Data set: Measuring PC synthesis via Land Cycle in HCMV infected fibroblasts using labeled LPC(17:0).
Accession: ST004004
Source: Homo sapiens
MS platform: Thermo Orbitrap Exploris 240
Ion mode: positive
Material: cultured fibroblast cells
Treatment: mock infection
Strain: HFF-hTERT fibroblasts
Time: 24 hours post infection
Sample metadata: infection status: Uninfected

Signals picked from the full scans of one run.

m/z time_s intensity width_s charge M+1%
782.441 88 1.1e6 20 1 16
780.444 90 9.2e5 19 1 22
356.279 98 1.6e6 20 1 20
273.167 99 2.2e6 15 - -
331.209 102 9.8e5 13 1 15
502.293 253 1.6e6 24 - -
544.340 253 1.3e6 24 - -
524.275 254 9.8e5 24 - -
526.293 254 8.2e5 24 1 30
572.334 263 8.3e5 18 1 35
496.340 274 2.3e6 21 1 24
530.441 275 8.8e5 24 1 36
546.355 276 8.3e5 15 - -
480.308 277 8.3e5 13 1 29
241.068 278 8.5e5 12 1 15
269.099 280 6.1e6 12 1 19
522.355 280 3.0e6 16 1 28
650.439 295 1.5e6 12 1 37
256.263 301 1.7e7 12 1 18
676.454 302 1.3e6 11 1 45
654.331 302 8.1e5 6 1 43
637.305 303 1.8e6 5 1 36
374.363 304 2.4e6 11 1 23
353.266 309 5.0e6 7 1 21
313.274 309 4.7e6 7 1 20
524.371 309 3.1e6 8 1 26
331.284 309 1.4e6 7 1 20
282.279 311 3.0e6 7 1 20
413.324 318 9.6e5 6 1 21
339.287 330 1.3e6 6 1 20
284.295 332 1.9e7 16 1 20
365.302 336 1.4e6 5 1 27
407.294 336 2.2e6 5 1 24
451.301 336 1.1e6 5 1 24
385.312 336 9.3e5 5 1 30
341.305 337 3.2e7 5 1 23
381.297 337 2.8e7 5 1 24
359.315 337 2.1e7 5 1 23
739.605 337 5.8e6 4 1 45
742.635 337 4.6e6 4 1 48
402.338 337 3.9e6 5 1 22
826.729 337 2.5e6 4 1 56
285.279 337 2.2e6 5 1 21
747.590 337 2.0e6 4 1 46
267.268 337 1.6e6 5 1 18
376.342 337 1.5e6 5 1 24
741.639 337 1.2e6 4 - -
425.304 337 1.1e6 5 1 24
765.601 337 1.1e6 4 1 47
429.276 337 1.1e6 6 1 21
401.342 337 1.0e6 5 1 20
771.573 337 8.4e5 6 1 53
310.310 339 9.8e5 5 1 30
402.321 342 1.7e6 4 1 22
401.341 345 1.7e6 4 1 26
391.284 353 2.6e7 6 1 27
492.405 353 1.0e7 7 1 33
413.266 353 8.9e6 6 1 25
478.389 353 2.1e6 6 1 29
803.542 353 1.5e6 4 1 54
279.159 353 1.5e6 6 1 17
450.358 353 1.2e6 6 1 27
371.315 355 1.3e6 4 1 24
367.318 356 1.2e6 4 1 23
1153.719 358 3.7e6 3 1 64
1175.701 358 1.9e6 3 1 73
397.331 359 6.3e6 6 1 23
642.566 359 4.1e6 7 1 42
312.326 359 1.2e6 5 1 17
558.473 359 1.0e7 6 1 33
563.428 359 4.2e6 6 1 33
369.300 359 2.0e6 7 1 23
884.542 360 1.1e6 5 1 59
338.342 363 1.9e7 5 1 22
360.324 363 1.4e6 5 1 22
502.410 364 1.1e6 26 - -
1227.757 371 1.0e6 3 1 61
1249.739 371 8.4e5 3 1 68
838.558 373 2.0e6 5 1 48
843.513 373 1.4e6 6 1 58
419.316 373 8.8e5 35 1 28
762.623 376 1.4e6 6 1 51
1024.677 381 6.9e6 4 1 60
1046.659 381 4.2e6 4 1 61
675.543 382 5.9e6 8 1 39
902.574 384 1.3e6 5 1 59
907.529 384 9.9e5 5 1 55
340.357 385 3.8e6 4 1 23
797.529 387 1.3e6 5 1 49
792.574 387 9.5e5 5 1 45
339.289 387 9.0e5 5 1 21
701.559 390 8.4e6 10 1 42
678.506 390 2.2e6 11 1 41
862.624 390 2.1e6 4 1 51
884.605 390 1.4e6 4 1 51
723.541 391 1.1e6 8 1 46
689.559 395 5.0e6 9 1 41
719.569 395 1.6e6 8 1 46
429.373 395 1.6e6 4 1 32
537.535 396 1.7e6 6 1 39
